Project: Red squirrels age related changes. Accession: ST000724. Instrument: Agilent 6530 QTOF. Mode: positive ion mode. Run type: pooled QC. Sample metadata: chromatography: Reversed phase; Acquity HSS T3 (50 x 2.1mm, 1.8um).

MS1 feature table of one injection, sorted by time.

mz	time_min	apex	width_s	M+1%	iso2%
158.964	0.24	3.2e3	18	-	-
99.978	0.49	3.4e3	3	-	-
112.102	0.49	2.7e3	4	-	-
143.030	0.49	2.5e3	4	-	-
128.019	0.50	9.0e3	3	-	-
141.005	0.50	6.1e3	3	-	-
66.019	0.50	5.8e3	3	-	-
142.033	0.50	5.0e3	3	-	-
184.984	0.50	4.8e3	3	-	-
143.959	0.50	4.5e3	4	-	-
167.013	0.51	8.5e3	3	8	-
114.988	0.51	7.4e3	3	-	-
225.987	0.51	6.9e3	3	-	-
68.983	0.51	6.4e3	3	-	-
160.994	0.51	2.4e3	3	-	-
198.939	0.52	7.3e3	3	-	-
239.966	0.52	6.9e3	3	20	-
265.014	0.52	3.0e3	3	-	-
116.071	0.53	8.7e3	3	-	-
115.087	0.53	5.3e3	3	-	-
203.223	0.53	5.3e3	4	-	-
140.068	0.53	2.5e3	2	-	-
204.957	0.54	1.1e4	2	-	-
288.923	0.54	1.0e4	3	-	-
64.016	0.54	8.6e3	2	-	-
152.946	0.54	5.5e3	2	-	-
169.094	0.54	5.5e3	4	-	-
220.934	0.54	5.1e3	3	-	-
274.943	0.54	3.2e3	2	-	-
340.933	0.54	9.2e3	3	-	-
476.908	0.54	8.6e3	2	-	-
544.896	0.54	8.0e3	3	-	-
612.884	0.54	7.6e3	2	25	-
680.871	0.54	7.3e3	2	-	-
424.897	0.54	6.6e3	3	-	-
177.062	0.54	5.7e3	4	-	-
155.079	0.54	5.2e3	4	-	-
313.037	0.54	4.9e3	3	-	-
492.885	0.54	4.3e3	3	-	-
356.910	0.54	4.0e3	3	-	-
